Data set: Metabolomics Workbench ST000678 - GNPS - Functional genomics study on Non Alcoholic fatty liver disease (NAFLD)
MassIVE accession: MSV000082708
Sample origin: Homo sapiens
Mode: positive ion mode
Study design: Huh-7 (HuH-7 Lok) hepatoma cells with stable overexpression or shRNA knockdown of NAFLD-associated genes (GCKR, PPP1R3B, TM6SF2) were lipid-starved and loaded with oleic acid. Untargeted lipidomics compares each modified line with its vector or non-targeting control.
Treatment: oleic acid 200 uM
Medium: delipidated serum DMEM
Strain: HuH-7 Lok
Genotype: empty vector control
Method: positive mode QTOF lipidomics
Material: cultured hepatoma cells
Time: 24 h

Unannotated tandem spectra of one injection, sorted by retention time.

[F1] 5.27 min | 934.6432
           peak_mz Relative intensity
          415.1741                 36
          471.2356                 38
          527.2957                 70
          563.2186                 15
          581.2365                 46
          583.3539                  7
          619.2877                 24
          637.3002                 72
          639.4290                 13
          675.3564                 41
          693.3613                109
          731.4100                 63
          749.4234                176
          787.4739                 18
          805.4898                 59
          843.5413                 20
          861.5477                 26
          899.5783                  6
          899.6038                  7
          917.5997                  6
          917.6377                  8
          934.6375                999

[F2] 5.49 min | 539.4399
           peak_mz Relative intensity
           59.0629                186
           88.1123                 43
          105.0292                 25
          125.1038                 16
          149.0150                 10
          149.0950                 15
          167.9907                 11
          177.0648                 10
          191.1042                 27
          208.1345                 20
          234.1110                 12
          251.0948                 17
          252.1195                 18
          261.1140                173
          281.0456                 20
          282.0489                 16
          284.0520                 11
          301.1386                 11
          302.1420                 26
          381.3099                 10
          405.2206                 15
          452.2579                 16
          453.2616                 38
          465.3984                 14
          479.0675                 11
          479.1286                 17
          479.1920                 17
          479.2624                 71
          479.3622                 19
          481.2497                 18
          481.2721                 43
          495.3035                128
          497.2718                 37
          522.4153                160
          522.5154                 12
          539.4437                999

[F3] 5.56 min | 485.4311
           peak_mz Relative intensity
           59.0626                209
           88.1113                  8
          149.0218                  5
          256.2595                 20
          301.1445                  8
          365.1625                 11
          365.2569                 11
          381.0051                  9
          425.0920                 12
          450.4239                 26
          468.3515                 13
          468.3650                 11
          468.3990                  6
          485.4306                999

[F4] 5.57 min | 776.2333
           peak_mz Relative intensity
          147.0648                  8
          207.0322                 14
          221.0839                  9
          223.0626                 44
          266.9977                 41
          281.0510                120
          297.0809                 46
          341.0168                100
          355.0687                303
          371.0995                335
          389.1065                 20
          415.0378                 18
          429.0882                167
          445.1183                182
          503.1063                116
          519.1366                 47
          741.1927                133
          776.2322                999

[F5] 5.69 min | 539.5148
           peak_mz Relative intensity
           59.0605                195
           59.0675                 81
           88.1129                999
          105.0244                 44
          105.0330                 44
          149.0174                 84
          149.0968                 24
          168.0007                 38
          171.1131                 26
          189.0874                 54
          261.1130                778
          301.1436                120
          435.1769                 41
          452.4143                 63
          479.2565                101
          479.2850                 87
          481.2507                174
          522.3943                196
          522.4296                136
          537.8154                 69

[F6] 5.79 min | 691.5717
           peak_mz Relative intensity
          184.0724                 51
          301.1399                321
          413.2658                999
          691.5723                201

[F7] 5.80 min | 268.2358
           peak_mz Relative intensity
           59.0538                143
           84.0805                 89
           88.1131                 49
          108.0813                 76
          123.0509                 35
          124.1100                 35
          125.1092                121
          125.1262                 35
          126.0891                217
          127.0881                 47
          142.1200                 37
          143.0098                 37
          143.1547                419
          149.0244                 25
          152.1039                185
          152.1140                 51
          164.9527                 27
          165.9530                 27
          167.0800                 40
          167.1192                 54
          167.1523                128
          175.0996                 28
          181.1281                 42
          183.1091                 42
          184.1026                 57
          185.1574                 71
          185.1747                 57
          191.1499                 83
          191.1599                 43
          194.1328                 58
          209.1660                800
          226.1215                 63
          226.1432                 78
          238.1452                 64
          251.1817                377
          268.2377                999

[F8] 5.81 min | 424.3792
           peak_mz Relative intensity
           57.0738                 36
           59.0656                 21
           71.0879                 21
           83.0894                 31
           85.1018                  8
           88.1107                  6
           89.0601                 10
           90.0187                 17
          102.1268                  6
          133.0826                 27
          146.1532                 17
          146.1622                  7
          149.0189                  7
          171.1044                 12
          172.0955                227
          183.1129                 12
          223.1076                 13
          239.1413                  8
          239.1495                 44
          323.2319                 40
          337.2101                 27
          339.0151                  5
          341.1951                 11
          364.1126                  6
          366.2163                 17
          382.2222                 12
          407.2539                  6
          407.3418                163
          424.3776                999

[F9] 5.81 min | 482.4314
           peak_mz Relative intensity
           59.0619                198
           88.1103                 19
           89.0632                  7
          133.0832                 41
          149.0249                 14
          165.0932                 15
          193.0896                 63
          195.1095                 37
          279.1534                 44
          283.1708                  6
          283.1851                  6
          414.2751                 39
          414.2952                 15
          441.2919                 90
          441.3104                 81
          441.3230                 40
          447.4184                 16
          464.2325                 49
          464.2553                 25
          464.3830                  8
          464.4104                 25
          465.3857                 30
          465.4223                 57
          482.4330                999

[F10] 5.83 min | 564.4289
           peak_mz Relative intensity
          102.9832                 36
          120.9956                211
          167.1802                 36
          169.1997                 19
          193.0166                143
          211.0227                 28
          211.0331                 32
          285.1649                 22
          289.1832                194
          361.2110                118
          379.2167                164
          547.3262                 40
          547.4044                884
          564.4266                999

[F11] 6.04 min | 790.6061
           peak_mz Relative intensity
          184.0725                120
          369.3515                 26
          732.5543                999
          790.6055                282

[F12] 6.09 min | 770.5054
           peak_mz Relative intensity
          162.9509                 28
          184.0726                235
          492.3709                 20
          587.4328                 17
          629.5408                 10
          710.3159                 15
          711.4357                273
          712.6199                 15
          768.1084                 12
          770.5016                999

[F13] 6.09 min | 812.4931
           peak_mz Relative intensity
          341.3052                 71
          571.4670                 34
          627.5306                999
          695.4608                 94
          727.5656                 60
          754.5378                441

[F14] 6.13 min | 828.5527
           peak_mz Relative intensity
          184.0748                 10
          623.5129                 18
          629.5378                  5
          643.5611                  9
          645.4835                 86
          711.4508                  7
          743.5335                 22
          754.5394                 37
          769.4783                110
          770.4972                 14
          770.5725                127
          828.5535                999

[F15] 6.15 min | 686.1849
           peak_mz Relative intensity
          149.0217                131
          167.0334                 33
          205.0841                 38
          207.0357                 41
          223.0635                 87
          261.1493                 14
          266.9991                 62
          279.1581                137
          281.0494                174
          297.0824                 89
          341.0176                 31
          355.0694                554
          371.1007                380
          373.0834                 53
          391.2832                316
          429.0949                110
          447.1028                 34
          669.1456                 42
          686.1841                999

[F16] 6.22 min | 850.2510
           peak_mz Relative intensity
          207.0312                  8
          221.0833                 11
          223.0632                 26
          266.9994                 29
          281.0510                 72
          297.0818                 30
          341.0173                 76
          355.0702                317
          371.1017                261
          389.1112                  8
          415.0370                 15
          429.0880                129
          445.1205                164
          463.1302                  9
          503.1078                 49
          519.1397                 29
          577.1273                 25
          593.1547                  9
          799.1814                  7
          815.2159                141
          850.2531                999

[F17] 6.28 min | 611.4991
           peak_mz Relative intensity
           59.0633                 85
          222.0885                 23
          283.2722                 30
          284.2654                 44
          356.0778                 39
          387.1166                 58
          443.1751                189
          499.2398                999
          555.3015                513
          611.4987                785

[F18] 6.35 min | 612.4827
           peak_mz Relative intensity
          149.0929                 13
          167.0356                 54
          177.0876                 19
          179.1106                 34
          181.0881                 29
          195.1053                 15
          205.0817                 16
          207.1050                 34
          223.1006                 74
          225.1151                 57
          233.0792                 22
          251.0934                227
          269.1003                272
          281.0487                 30
          287.1117                 58
          357.0779                 20
          443.1794                 46
          444.1799                 38
          465.4018                 78
          477.3864                 79
          477.4132                 67
          499.2499                 56
          500.2333                171
          521.3643                 25
          521.3912                148
          539.3870                316
          539.4102                134
          539.4319                 59
          549.4203                 34
          556.3209                166
          556.4398                 17
          577.2031                 26
          577.4488                 39
          577.5262                113
          595.4521                 44
          612.4869                999

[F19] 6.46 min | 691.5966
           peak_mz Relative intensity
           88.1129                 24
          301.1393                326
          413.2659                999
          691.5958                195

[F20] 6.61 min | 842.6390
           peak_mz Relative intensity
          184.0722                 93
          782.5671                 79
          784.5845                999
          842.6367                250

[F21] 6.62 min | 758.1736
           peak_mz Relative intensity
          124.9929                 56
          184.0719                999
          281.0419                 70
          504.3637                140
          698.4655                 99
          699.5028                110
          732.5151                 68

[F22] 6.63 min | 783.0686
           peak_mz Relative intensity
          146.9807                163
          467.2523                 34
          577.5184                249
          578.5224                139
          599.4991                814
          600.5041                380
          723.4928                999
          724.4907                712
          760.5875                 33
          780.0723                 29
          781.0599                 34
          783.0652                670

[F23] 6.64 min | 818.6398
           peak_mz Relative intensity
          184.0724                106
          760.5841                999
          818.6385                206

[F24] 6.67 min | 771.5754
           peak_mz Relative intensity
          146.9799                 13
          184.0722                 79
          566.5255                 17
          577.5212                 19
          588.5087                 39
          599.4953                 43
          630.5498                 36
          712.4941                 69
          723.4940                 77
          760.5835                561
          761.5928                 24
          771.5689                999

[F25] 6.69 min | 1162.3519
           peak_mz Relative intensity
          599.5228                 22
          723.5004                101
          723.5248                 24
          749.4965                 39
          782.5695                999
          783.5645                110
          783.5903                 73
          787.6110                 40
          808.5696                148
          808.6075                 61
          809.5591                 31
          809.5907                 46
          810.5861                 20
          832.5790                 21
          832.6238                 21
          834.5922                 21
         1100.4055                 24
         1100.5377                 24
         1102.4789                 30
         1102.4988                 75
         1162.3416                486

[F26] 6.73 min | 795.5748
           peak_mz Relative intensity
          146.9816                 25
          184.0698                 57
          577.5198                 22
          599.4985                 72
          603.5223                 27
          625.5136                101
          652.5478                 37
          654.5443                 59
          654.5712                 26
          700.2723                 38
          723.4921                121
          749.5002                118
          782.5665                999
          783.5715                 81
          786.6021                300
          787.6002                301
          795.5732                921

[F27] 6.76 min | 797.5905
           peak_mz Relative intensity
          146.9822                  8
          184.0712                 32
          504.3357                 10
          592.5192                 10
          592.5362                 13
          613.5063                 11
          614.5317                 57
          625.4859                  7
          625.5168                 26
          737.5048                 24
          738.5081                 85
          749.5189                 28
          786.4901                 34
          786.5239                 11
          786.6031                222
          787.6260                  6
          797.5872                999

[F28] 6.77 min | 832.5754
           peak_mz Relative intensity
          184.0726                 12
          627.5256                 14
          649.5110                121
          773.5027                144
          774.5928                139
          808.5729                 11
          832.5837                999

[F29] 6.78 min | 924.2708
           peak_mz Relative intensity
          207.0321                  5
          221.0817                  9
          223.0638                 15
          266.9955                 21
          281.0494                 45
          297.0809                 14
          341.0173                 60
          355.0687                205
          371.0994                227
          415.0374                  9
          429.0883                168
          445.1190                134
          463.1283                  6
          503.1086                 30
          519.1364                 29
          577.1337                  9
          593.1595                  7
          651.1430                 15
          667.1697                  8
          808.5943                  8
          873.2195                  7
          889.2326                123
          924.2703                999

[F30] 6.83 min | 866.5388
           peak_mz Relative intensity
          457.2009                 59
          681.5740                 14
          749.5085                 56
          763.4603                141
          806.4998                619
          808.5822                302
          830.4930                 12
          866.5414                999
